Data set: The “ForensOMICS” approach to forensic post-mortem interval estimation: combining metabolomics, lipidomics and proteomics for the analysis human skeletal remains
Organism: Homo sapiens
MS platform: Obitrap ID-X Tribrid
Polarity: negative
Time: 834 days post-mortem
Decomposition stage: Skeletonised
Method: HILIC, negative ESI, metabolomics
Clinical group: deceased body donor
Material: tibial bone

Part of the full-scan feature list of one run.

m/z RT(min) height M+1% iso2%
551.311 2.15 2.8e4 - -
578.407 2.16 9.5e4 36 -
545.281 2.16 7.0e4 - -
665.006 2.16 6.8e4 - -
561.178 2.16 4.2e4 - -
775.168 2.16 3.8e4 - -
876.505 2.16 3.6e4 - -
676.105 2.16 3.6e4 - -
773.092 2.16 3.4e4 - -
714.469 2.16 3.3e4 - -
537.112 2.16 3.2e4 - -
507.272 2.16 3.1e4 - -
659.115 2.17 1.3e5 54 40
583.117 2.17 8.9e4 42 35
415.316 2.17 8.0e4 26 -
523.069 2.17 3.8e4 - -
616.985 2.17 3.7e4 - -
645.152 2.17 3.1e4 - -
433.100 2.17 3.0e4 - -
769.151 2.17 2.9e4 - -
651.472 2.17 2.8e4 52 -
365.234 2.18 4.3e4 - -
450.261 2.18 3.3e4 - -
521.073 2.18 3.0e4 - -
600.107 2.19 3.9e4 - -
573.088 2.19 2.7e4 - -
526.307 2.20 1.5e5 34 29
447.309 2.20 3.1e4 - -
416.336 2.20 2.8e4 - -
650.313 2.21 1.1e5 60 16
427.247 2.21 4.1e4 - -
379.117 2.21 3.7e4 - -
403.153 2.21 3.2e4 - -
394.294 2.22 9.6e4 32 -
513.080 2.22 7.9e4 - -
511.083 2.22 7.6e4 - -
503.326 2.22 7.0e4 - -
390.266 2.22 3.0e4 - -
388.284 2.23 1.4e5 29 -
465.320 2.23 2.8e4 - -
894.516 2.24 1.2e5 54 16
375.165 2.24 2.8e4 - -
414.299 2.25 7.0e4 36 -
715.002 2.25 4.4e4 - -
479.137 2.25 3.6e4 - -
564.329 2.25 3.6e4 - -
730.998 2.25 3.6e4 - -
578.866 2.25 3.4e4 - -
409.260 2.25 3.1e4 - -
625.415 2.25 2.9e4 - -
445.258 2.26 8.6e4 - -
737.504 2.26 4.2e4 - -
491.248 2.26 3.4e4 - -
623.432 2.26 3.1e4 - -
659.497 2.26 3.0e4 - -
627.144 2.26 3.0e4 - -
529.341 2.26 2.8e4 - -
680.439 2.27 1.2e5 36 -
407.184 2.27 9.1e4 33 -
531.370 2.27 3.1e4 - -
515.096 2.28 4.3e4 - -
513.099 2.29 3.5e4 - -
497.271 2.29 3.5e4 - -
443.057 2.29 2.8e4 - -
460.305 2.30 9.7e4 25 -
475.343 2.30 4.1e4 - -
752.523 2.30 3.1e4 - -
605.422 2.31 8.0e4 28 -
885.588 2.31 7.5e4 74 -
525.085 2.31 6.8e4 28 30
523.087 2.31 4.9e4 - -
556.334 2.31 4.6e4 - -
749.504 2.31 3.9e4 - -
370.294 2.31 3.7e4 - -
687.128 2.31 2.9e4 71 64
484.308 2.32 5.0e4 - -
632.534 2.32 4.1e4 - -
598.394 2.32 3.4e4 - -
745.617 2.32 2.8e4 - -
380.315 2.32 2.8e4 - -
738.366 2.33 8.5e4 46 29
751.519 2.33 5.6e4 - -
401.141 2.33 2.8e4 - -
555.329 2.34 1.2e5 - -
655.440 2.34 1.0e5 42 -
507.119 2.34 7.7e4 38 27
557.048 2.34 6.1e4 - -
497.091 2.34 3.5e4 38 52
477.360 2.35 1.1e5 44 -
559.045 2.35 1.1e5 26 51
368.315 2.35 4.2e4 - -
376.295 2.35 4.1e4 - -
960.622 2.35 3.5e4 - -
639.431 2.35 3.4e4 - -
495.403 2.36 5.9e4 32 -
601.374 2.36 4.5e4 - -
756.511 2.36 3.0e4 - -
355.153 2.37 1.4e5 24 -
724.465 2.37 1.0e5 44 -
425.091 2.37 7.4e4 - -
